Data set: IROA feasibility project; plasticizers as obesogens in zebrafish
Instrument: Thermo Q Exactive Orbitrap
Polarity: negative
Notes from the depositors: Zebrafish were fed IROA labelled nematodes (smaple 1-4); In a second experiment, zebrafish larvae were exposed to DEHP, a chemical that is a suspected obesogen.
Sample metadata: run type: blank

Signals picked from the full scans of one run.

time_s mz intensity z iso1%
39 374.910 5.2e4 - -
39 580.866 4.8e4 - -
39 604.875 4.4e4 - -
39 552.867 4.3e4 - -
39 394.890 3.4e4 - -
39 292.951 3.4e4 - -
39 238.912 3.3e4 - -
39 350.898 3.0e4 - -
39 250.942 2.9e4 - -
39 602.847 2.7e4 - -
39 722.859 2.4e4 - -
39 129.976 2.3e4 - -
39 670.849 2.3e4 - -
39 206.952 2.3e4 - -
39 306.900 2.3e4 - -
39 578.864 2.0e4 - -
39 274.939 1.7e4 - -
39 333.940 1.6e4 - -
39 210.997 8.8e3 - -
39 400.909 7.4e4 - -
39 440.894 6.5e4 - -
39 514.896 5.3e4 - -
39 328.916 4.4e4 - -
39 442.896 4.0e4 - -
39 140.980 3.8e4 - -
39 664.850 3.3e4 - -
39 336.941 3.1e4 - -
39 362.919 2.8e4 - -
39 760.847 2.7e4 - -
39 466.880 2.4e4 - -
39 474.895 2.4e4 - -
39 167.991 2.3e4 - -
39 534.867 2.0e4 - -
39 372.892 2.0e4 - -
39 214.934 1.9e4 - -
39 118.951 1.9e4 - -
39 464.866 1.8e4 - -
39 97.011 1.7e4 - -
39 532.854 1.7e4 - -
39 195.986 1.6e4 - -
39 186.986 1.6e4 - -
39 323.959 9.5e3 - -
39 113.981 9.2e3 - -
39 342.952 8.7e3 - -
39 211.981 5.9e4 - -
39 358.946 5.0e4 - -
39 148.944 4.7e4 - -
39 326.903 2.8e4 - -
39 137.981 2.5e4 - -
39 694.878 1.8e4 - -
39 229.991 1.6e4 - -
40 138.964 7.2e4 - -
40 126.944 6.1e4 - -
40 230.975 3.4e4 - -
40 335.928 2.4e4 - -
40 324.888 2.4e4 - -
40 392.879 2.2e4 - -
40 127.996 1.8e4 - -
40 460.863 1.7e4 - -
40 212.965 2.1e4 - -
40 186.930 3.9e4 - -
40 172.949 2.4e4 - -
40 352.906 2.3e4 - -
40 642.858 2.0e4 - -
40 201.262 1.7e4 - -
40 258.925 1.6e4 - -
40 74.961 1.6e4 - -
40 88.902 8.4e4 - -
40 164.947 8.1e4 - -
40 208.947 4.1e4 - -
40 254.915 2.8e4 - -
40 128.010 1.5e4 - -
40 198.917 1.3e4 - -
41 284.917 4.7e4 - -
41 171.002 1.4e4 - -
41 320.912 1.1e4 - -
41 84.008 5.5e4 - -
41 180.999 1.2e4 - -
41 224.952 9.4e3 - -
41 118.942 3.6e4 - -
41 226.918 1.4e4 - -
41 248.899 1.1e4 - -
41 154.947 1.4e4 - -
41 266.945 1.3e4 - -
41 231.956 5.4e4 - -
41 144.992 1.3e4 - -
41 146.966 1.3e4 - -
41 372.901 1.2e4 - -
41 309.934 1.2e4 - -
42 148.954 7.4e4 - -
42 100.988 5.0e4 - -
42 172.958 3.9e4 - -
42 122.975 2.5e4 - -
42 230.955 2.2e4 - -
42 119.947 1.8e4 - -
42 127.999 1.5e4 - -
42 104.035 1.2e4 - -
42 98.955 2.3e4 - -
42 218.963 2.1e4 - -
42 228.941 1.5e4 - -
